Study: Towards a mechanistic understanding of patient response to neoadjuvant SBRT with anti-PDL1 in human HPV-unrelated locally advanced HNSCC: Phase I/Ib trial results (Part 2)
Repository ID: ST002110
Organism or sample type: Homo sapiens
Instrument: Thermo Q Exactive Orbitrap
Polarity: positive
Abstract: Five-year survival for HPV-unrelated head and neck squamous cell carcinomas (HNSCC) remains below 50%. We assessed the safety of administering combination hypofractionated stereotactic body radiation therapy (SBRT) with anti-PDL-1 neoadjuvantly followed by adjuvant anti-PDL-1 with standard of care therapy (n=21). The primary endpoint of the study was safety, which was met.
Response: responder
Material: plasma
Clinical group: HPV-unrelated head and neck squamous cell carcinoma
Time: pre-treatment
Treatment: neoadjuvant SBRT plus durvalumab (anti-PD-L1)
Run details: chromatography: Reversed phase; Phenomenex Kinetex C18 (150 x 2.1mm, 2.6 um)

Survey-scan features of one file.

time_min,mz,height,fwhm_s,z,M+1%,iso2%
2.87,676.547,4.5e3,16,-,-,-
2.87,763.593,2.8e3,18,-,-,-
2.87,142.983,1.9e3,7,-,-,-
2.88,218.978,6.7e3,28,-,-,-
2.88,152.047,5.5e3,6,-,-,-
2.88,123.941,1.9e3,7,-,-,-
2.89,520.339,3.9e4,5,1,27,-
2.89,207.017,1.6e4,56,-,-,-
2.89,542.321,9.6e3,4,-,-,-
2.89,752.558,9.5e3,23,-,-,-
2.89,212.201,8.3e3,4,-,-,-
2.89,198.185,6.9e3,2,-,-,-
2.89,482.360,5.8e3,10,-,-,-
2.89,795.068,5.6e3,10,-,-,-
2.89,142.123,4.5e3,6,-,-,-
2.89,799.668,4.1e3,20,-,-,-
2.89,368.352,4.0e3,3,-,-,-
2.89,807.068,3.7e3,5,-,-,-
2.89,183.020,3.6e3,18,-,-,-
2.89,198.017,3.3e3,7,-,-,-
2.89,821.529,3.3e3,3,-,-,-
2.89,185.007,3.0e3,5,-,-,-
2.89,112.519,2.5e3,9,-,-,-
2.89,252.174,2.4e3,22,-,-,-
2.89,228.232,2.2e3,9,-,-,-
2.89,794.601,2.1e3,22,-,-,-
2.89,145.127,1.5e3,3,-,-,-
2.89,155.118,1.4e3,5,-,-,-
2.90,265.252,9.9e4,2,1,18,-
2.90,563.550,9.6e4,2,-,-,-
2.90,139.988,7.4e4,75,1,5,-
2.90,247.242,2.7e4,2,-,-,-
2.90,183.010,1.4e4,69,-,-,-
2.90,226.216,1.1e4,2,-,-,-
2.90,84.057,9.1e3,3,-,-,-
2.90,838.509,8.6e3,18,-,-,-
2.90,304.261,7.6e3,2,-,-,-
2.90,69.070,7.6e3,2,-,-,-
2.90,240.232,7.4e3,3,-,-,-
2.90,184.170,6.2e3,3,-,-,-
2.90,72.044,5.7e3,2,-,-,-
2.90,69.069,4.5e3,2,-,-,-
2.90,118.065,3.6e3,3,-,-,-
2.90,72.043,3.5e3,4,-,-,-
2.90,83.084,2.6e3,2,-,-,-
2.90,550.628,2.5e3,7,-,-,-
2.90,727.564,2.3e3,16,-,-,-
2.90,753.054,2.2e3,7,-,-,-
2.90,706.583,2.2e3,9,-,-,-
2.90,103.075,1.5e3,5,-,-,-
2.91,140.986,1.7e4,71,-,-,-
2.91,224.988,3.8e3,21,-,-,-
2.91,742.062,2.8e3,9,-,-,-
2.91,833.587,2.6e3,10,-,-,-
2.91,767.542,2.3e3,20,-,-,-
2.91,216.986,2.1e3,19,-,-,-
2.91,716.522,2.0e3,8,-,-,-
2.91,129.958,1.7e3,3,-,-,-
2.92,112.519,2.8e3,4,-,-,-
2.92,184.112,1.8e3,5,-,-,-
2.92,140.082,2.5e4,2,-,-,-
2.92,268.263,1.8e4,2,-,-,-
2.92,102.066,1.4e4,43,-,-,-
2.92,217.979,1.3e4,36,-,-,-
2.92,793.052,5.0e3,19,-,-,-
2.92,121.023,3.5e3,4,-,-,-
2.92,754.060,2.5e3,10,2,111,-
2.92,767.068,2.3e3,7,-,-,-
2.92,790.574,1.8e3,10,-,-,-
2.92,98.919,1.8e3,11,-,-,-
2.93,179.093,1.2e4,5,-,-,-
2.94,80.948,6.8e4,12,-,-,-
2.94,495.327,6.5e3,8,-,-,-
2.94,110.020,6.3e3,6,-,-,-
2.94,152.082,5.0e3,5,-,-,-
2.94,135.067,4.2e3,2,-,-,-
2.94,90.091,1.7e3,5,-,-,-
2.94,125.107,1.5e3,4,-,-,-
2.95,181.930,2.3e3,5,-,-,-
2.95,248.169,2.1e3,5,-,-,-
2.95,336.326,2.0e3,5,-,-,-
2.95,130.095,1.9e3,6,-,-,-
2.96,226.180,1.7e4,3,-,-,-
2.96,354.336,5.7e3,2,-,-,-
2.96,209.153,5.5e3,2,-,-,-
2.96,408.308,5.1e3,2,-,-,-
2.96,517.309,3.0e3,5,-,-,-
2.96,191.143,2.6e3,2,-,-,-
2.96,208.169,2.2e3,3,-,-,-
2.96,376.318,1.9e3,2,-,-,-
2.96,771.607,1.7e3,7,-,-,-
2.96,408.747,1.7e3,8,-,-,-
2.96,238.004,1.7e3,3,-,-,-
2.96,171.978,1.7e3,3,-,-,-
2.97,768.581,2.1e3,5,-,-,-
2.97,521.419,1.0e4,3,1,46,-
2.98,494.323,2.3e4,7,-,-,-
2.98,561.412,7.0e3,3,-,-,-
2.98,90.507,6.0e3,14,-,-,-
2.98,452.394,5.9e3,4,-,-,-
2.98,496.420,4.4e3,10,-,-,-
2.98,438.298,2.5e3,7,-,-,-
2.98,808.075,2.3e3,6,-,-,-
2.98,805.052,1.6e3,3,-,-,-
2.98,237.020,1.6e3,7,-,-,-
2.99,181.014,3.4e4,75,-,-,-
2.99,366.336,1.2e4,3,-,-,-
2.99,408.368,6.5e3,5,-,-,-
2.99,778.536,3.0e3,12,-,-,-
2.99,438.379,2.5e3,4,-,-,-
2.99,216.923,2.1e3,5,-,-,-
2.99,226.035,1.5e3,6,-,-,-
2.99,230.005,1.4e3,7,-,-,-
3.00,81.045,1.3e5,2,1,4,-
3.00,113.071,9.6e4,2,-,-,-
3.00,140.082,9.6e4,2,-,-,-
3.00,84.064,9.0e4,8,-,-,-
3.00,99.055,4.4e4,3,-,-,-
3.00,95.060,3.3e4,4,-,-,-
3.00,98.071,2.2e4,4,-,-,-
3.00,163.098,2.2e4,4,-,-,-
3.00,179.093,2.1e4,3,-,-,-
3.00,122.071,2.0e4,2,-,-,-
3.00,71.060,1.7e4,2,-,-,-
3.00,138.066,1.5e4,4,-,-,-
3.00,110.071,1.2e4,2,-,-,-
3.00,236.998,1.1e4,18,-,-,-
3.00,228.007,9.8e3,38,-,-,-
3.00,120.055,9.3e3,3,-,-,-
3.00,152.082,8.8e3,4,-,-,-
3.00,796.524,7.6e3,4,-,-,-
3.00,161.082,7.4e3,3,-,-,-
3.00,516.305,6.8e3,7,-,-,-
3.00,100.039,6.2e3,5,-,-,-
3.00,753.559,6.0e3,15,-,-,-
3.00,769.559,6.0e3,8,2,81,-
3.00,176.952,5.3e3,8,-,-,-
3.00,167.093,4.5e3,5,-,-,-
3.00,540.447,4.1e3,5,-,-,-
3.00,148.087,4.0e3,4,-,-,-
3.00,85.076,3.0e3,5,-,-,-
3.00,697.525,2.9e3,18,1,47,-
3.00,464.313,2.6e3,4,-,-,-
3.00,90.055,2.3e3,4,-,-,-
3.00,798.534,2.1e3,2,-,-,-
3.00,186.987,2.1e3,3,-,-,-
3.00,155.118,2.0e3,4,-,-,-
3.00,766.060,2.0e3,6,-,-,-
3.00,231.928,2.0e3,4,-,-,-
3.00,227.015,1.9e3,24,-,-,-
3.00,184.018,1.8e3,12,-,-,-
3.00,700.526,1.8e3,3,-,-,-
3.00,865.525,1.8e3,6,-,-,-
3.00,141.994,1.7e3,14,-,-,-
3.00,765.052,1.6e3,5,-,-,-
3.00,228.232,1.6e3,11,-,-,-
3.01,508.376,3.4e3,9,-,-,-
3.01,822.536,2.5e3,8,-,-,-
3.01,107.070,2.4e3,9,-,-,-
3.01,820.490,2.2e3,7,-,-,-
3.02,136.087,1.0e4,3,-,-,-
3.02,408.308,4.1e3,2,-,-,-
3.02,91.006,3.6e3,6,-,-,-
3.03,228.196,2.7e4,3,1,17,-
3.03,469.388,2.6e4,2,1,28,-
3.03,675.543,1.3e4,23,-,-,-
3.03,244.190,1.1e4,3,-,-,-
3.03,563.428,1.1e4,2,-,-,-
3.03,491.370,6.0e3,2,-,-,-
3.03,138.906,4.5e3,12,-,-,-
3.03,203.933,4.4e3,12,-,-,-
3.03,187.126,3.4e3,27,-,-,-
3.03,840.517,3.3e3,14,-,-,-
3.03,797.623,3.0e3,24,-,-,-
3.03,125.084,2.6e3,12,-,-,-
3.03,112.519,2.3e3,4,-,-,-
3.03,541.449,2.3e3,5,-,-,-
3.03,185.988,2.0e3,22,-,-,-
3.03,184.069,2.0e3,11,-,-,-
3.03,174.090,1.9e3,6,-,-,-
3.03,864.517,1.9e3,4,-,-,-
3.03,224.988,1.9e3,9,-,-,-
3.03,482.324,1.8e3,4,-,-,-
3.03,690.562,1.6e3,4,-,-,-
3.03,135.117,1.6e3,6,-,-,-
3.03,172.103,1.5e3,6,-,-,-
3.03,299.258,3.4e3,4,-,-,-
3.03,100.011,3.3e3,28,-,-,-
3.03,140.904,3.2e3,10,-,-,-
3.05,839.512,4.4e3,14,-,-,-
3.05,570.355,3.7e3,7,-,-,-
3.05,364.342,3.5e3,5,-,-,-
3.05,343.286,2.6e3,6,-,-,-
3.05,723.540,2.0e3,10,-,-,-
3.05,184.112,2.0e3,5,-,-,-
3.05,754.565,2.0e3,4,-,-,-
3.06,105.953,6.9e4,5,-,-,-
3.06,334.310,2.2e4,2,-,-,-
3.06,258.980,2.1e3,7,-,-,-
3.06,144.941,1.6e3,4,-,-,-
3.08,80.948,9.7e4,6,-,-,-
3.08,82.945,3.0e4,18,-,-,-
3.08,121.974,2.9e4,17,-,-,-
3.08,104.107,2.2e4,2,-,-,-
3.08,107.967,7.0e3,2,-,-,-
3.08,96.922,6.6e3,3,-,-,-
3.08,158.964,4.8e3,10,-,-,-
3.08,91.006,4.2e3,3,-,-,-
3.08,148.993,4.0e3,3,-,-,-
3.08,103.050,3.5e3,27,-,-,-
3.08,103.095,2.7e3,30,-,-,-
3.08,216.923,2.1e3,3,-,-,-
3.08,225.139,2.1e3,5,-,-,-
3.08,867.540,2.1e3,4,-,-,-
3.08,836.610,2.0e3,3,-,-,-
3.08,145.022,1.4e3,4,-,-,-
3.09,413.324,3.2e3,8,-,-,-
3.09,112.519,3.0e3,12,-,-,-
3.09,106.950,2.0e3,3,-,-,-
3.09,270.279,4.6e3,2,-,-,-
3.10,140.082,4.4e4,2,-,-,-
3.10,179.093,2.3e4,2,-,-,-
3.10,364.341,6.0e3,2,-,-,-
3.10,369.297,3.6e3,3,-,-,-
3.11,101.071,3.7e5,63,-,-,-
3.11,114.091,1.6e4,8,-,-,-
3.11,84.057,8.2e3,4,-,-,-
3.11,395.220,7.5e3,2,-,-,-
3.11,123.941,4.2e3,5,-,-,-
3.11,112.896,3.3e3,5,-,-,-
3.11,299.110,3.1e3,5,-,-,-
3.11,333.334,3.0e3,3,-,-,-
3.11,130.086,3.0e3,7,-,-,-
3.11,384.347,2.9e3,2,-,-,-
3.12,563.428,7.1e3,3,-,-,-
3.12,226.035,3.0e3,7,-,-,-
3.12,491.370,2.6e3,3,-,-,-
3.12,231.251,2.1e3,8,-,-,-
3.12,212.164,1.9e3,6,-,-,-
3.12,742.535,1.8e3,7,-,-,-
3.13,296.294,3.9e3,2,-,-,-
3.13,130.095,3.0e3,20,-,-,-
3.13,299.258,2.7e3,3,-,-,-
3.14,179.093,3.1e4,2,-,-,-
3.14,137.107,1.8e3,4,-,-,-
3.14,81.045,1.6e5,2,-,-,-
3.14,140.082,8.9e4,2,-,-,-
3.14,99.055,6.1e4,3,-,-,-
3.14,95.060,3.9e4,2,-,-,-
3.14,100.063,3.6e4,4,-,-,-
3.14,98.071,3.4e4,3,-,-,-
3.14,138.066,2.4e4,2,-,-,-
3.14,124.051,2.0e4,2,-,-,-
3.14,71.060,1.6e4,2,-,-,-
3.14,110.071,1.3e4,2,-,-,-
3.14,120.056,1.3e4,3,-,-,-
3.14,152.082,1.2e4,7,-,-,-
3.14,100.039,8.8e3,2,-,-,-
3.14,82.065,7.7e3,3,-,-,-
3.14,85.076,7.0e3,3,-,-,-
3.14,165.077,6.1e3,3,-,-,-
3.14,76.039,5.1e3,5,-,-,-
3.14,114.074,5.0e3,3,-,-,-
3.14,218.104,4.5e3,3,-,-,-
3.14,177.077,4.5e3,3,-,-,-
3.14,121.063,3.6e3,4,-,-,-
3.14,155.118,3.4e3,6,-,-,-
3.14,94.053,2.1e3,4,-,-,-
3.14,79.029,1.5e3,6,-,-,-
3.15,796.525,1.0e4,5,-,-,-
3.15,130.533,3.2e3,4,-,-,-
3.15,798.537,2.6e3,3,-,-,-
3.15,173.941,1.5e3,6,-,-,-
3.16,380.209,7.8e3,4,-,-,-
3.16,184.112,2.6e3,17,-,-,-
3.16,174.090,2.2e3,3,-,-,-
3.16,252.174,1.7e3,4,-,-,-
3.17,133.063,1.7e3,4,-,-,-
3.19,742.062,2.5e3,9,-,-,-
3.19,797.588,2.3e3,9,-,-,-
3.19,145.127,1.8e3,8,-,-,-
3.20,362.305,1.2e4,3,1,31,-
3.20,174.957,1.0e4,17,-,-,-
3.20,793.558,6.7e3,3,-,-,-
3.20,862.509,3.9e3,14,-,-,-
3.20,676.547,3.5e3,9,-,-,-
3.20,261.131,3.0e3,4,-,-,-
3.20,228.232,2.6e3,7,-,-,-
3.20,821.529,2.4e3,3,-,-,-
3.20,786.656,2.3e3,5,1,71,-
3.20,753.589,2.1e3,3,-,-,-
3.21,104.107,1.3e4,2,-,-,-
3.21,810.593,1.2e4,3,-,-,-
3.21,734.567,1.0e4,3,1,46,-
3.21,733.557,9.4e3,4,-,-,-
3.21,752.559,8.3e3,3,-,-,-
3.21,782.060,7.6e3,4,-,-,-
3.21,310.310,7.0e3,4,-,-,-
3.21,600.279,4.7e3,8,-,-,-
3.21,122.924,4.1e3,5,-,-,-
3.21,496.339,3.9e3,4,-,-,-
3.21,745.557,3.8e3,6,-,-,-
3.21,789.611,2.7e3,14,-,-,-
3.21,151.123,2.7e3,4,-,-,-
3.21,741.529,2.3e3,4,-,-,-
3.21,172.103,2.1e3,10,-,-,-
3.21,93.057,2.1e3,16,-,-,-
3.21,285.334,1.9e3,5,-,-,-
3.21,106.951,1.7e3,3,-,-,-
3.21,227.154,1.8e3,9,-,-,-
3.23,888.525,1.7e3,4,-,-,-
3.24,81.045,1.8e5,2,1,4,-
3.24,140.082,1.1e5,2,-,-,-
3.24,99.055,6.4e4,2,-,-,-
3.24,95.060,3.5e4,2,-,-,-
3.24,100.063,3.5e4,3,-,-,-
3.24,98.071,2.8e4,3,-,-,-
3.24,85.040,2.8e4,5,-,-,-
3.24,71.060,2.5e4,2,-,-,-
3.24,179.093,2.4e4,3,-,-,-
3.24,110.071,1.2e4,3,-,-,-
3.24,68.050,1.1e4,3,-,-,-
3.24,72.044,1.0e4,3,-,-,-
3.24,96.056,9.5e3,4,-,-,-
3.24,120.056,8.6e3,3,-,-,-
3.24,149.082,8.5e3,2,-,-,-
3.24,109.076,7.6e3,3,-,-,-
3.24,114.074,6.6e3,3,-,-,-
3.24,85.076,4.9e3,4,-,-,-
3.24,94.052,4.4e3,4,-,-,-
3.24,155.118,4.2e3,4,-,-,-
3.24,116.082,2.4e3,6,-,-,-
3.24,125.107,2.4e3,20,-,-,-
3.24,767.541,1.9e3,8,-,-,-
3.24,112.112,1.6e3,5,-,-,-
3.25,163.098,2.9e4,3,-,-,-
3.25,152.082,8.9e3,3,-,-,-
3.25,135.067,6.9e3,3,-,-,-
3.25,137.082,6.5e3,3,-,-,-
3.25,127.087,5.2e3,3,-,-,-
3.25,174.090,2.3e3,2,-,-,-
3.26,205.017,2.9e3,15,-,-,-
3.26,806.059,1.6e3,5,-,-,-
3.27,690.562,1.7e3,5,-,-,-
3.27,98.984,1.7e3,3,-,-,-
3.27,135.003,1.7e3,4,-,-,-
3.29,80.948,1.7e5,11,-,-,-
3.29,105.953,1.3e5,15,-,-,-
3.29,82.945,5.3e4,12,-,-,-
3.29,121.974,4.6e4,12,-,-,-
3.29,90.977,4.6e4,13,-,-,-
3.29,102.091,4.2e4,49,-,-,-
3.29,100.076,1.9e4,52,-,-,-
3.29,106.046,1.8e4,15,-,-,-
3.29,102.074,1.6e4,49,-,-,-
3.29,123.971,1.6e4,2,-,-,-
3.29,84.044,1.6e4,32,-,-,-
3.29,136.112,1.3e4,16,-,-,-
3.29,138.906,1.2e4,10,-,-,-
3.29,217.979,1.0e4,17,-,-,-
3.29,84.057,9.8e3,11,-,-,-
3.29,96.922,8.8e3,13,-,-,-
3.29,158.964,8.6e3,4,-,-,-
3.29,182.985,8.3e3,31,-,-,-
3.29,240.121,8.0e3,10,-,-,-
3.29,140.904,7.6e3,3,-,-,-
3.29,162.907,6.7e3,11,-,-,-
3.29,233.111,6.1e3,4,-,-,-
3.29,176.953,5.6e3,9,-,-,-
3.29,744.553,5.0e3,6,-,-,-
3.29,163.001,4.7e3,5,-,-,-
3.29,179.933,4.5e3,9,-,-,-
3.29,181.930,4.4e3,4,-,-,-
3.29,112.896,4.0e3,8,-,-,-
3.29,148.935,3.9e3,14,-,-,-
3.29,155.154,3.7e3,4,-,-,-
3.29,98.919,3.5e3,10,-,-,-
3.29,226.951,3.1e3,10,-,-,-
3.29,106.951,3.1e3,7,-,-,-
3.29,139.087,2.7e3,20,-,-,-
3.29,196.865,2.6e3,9,-,-,-
3.29,482.405,2.6e3,4,-,-,-
3.29,145.127,2.6e3,4,-,-,-
3.29,192.138,2.3e3,8,-,-,-
3.29,132.987,2.3e3,5,-,-,-
3.29,185.988,2.2e3,15,-,-,-
3.29,90.091,2.1e3,4,-,-,-
3.29,226.035,2.1e3,17,-,-,-
3.29,227.015,1.9e3,9,-,-,-
3.29,213.142,1.9e3,4,-,-,-
3.29,178.949,1.8e3,10,-,-,-
3.29,468.389,1.8e3,4,-,-,-
3.29,184.018,1.8e3,12,-,-,-
3.30,524.370,9.7e4,10,1,33,5
3.30,520.339,9.1e4,9,1,27,5
3.30,703.574,8.0e4,7,1,40,-
3.30,546.352,3.7e4,10,1,30,-
3.30,542.321,3.4e4,6,1,35,-
3.30,806.567,3.4e4,11,-,-,-
3.30,171.149,2.8e4,53,-,-,-
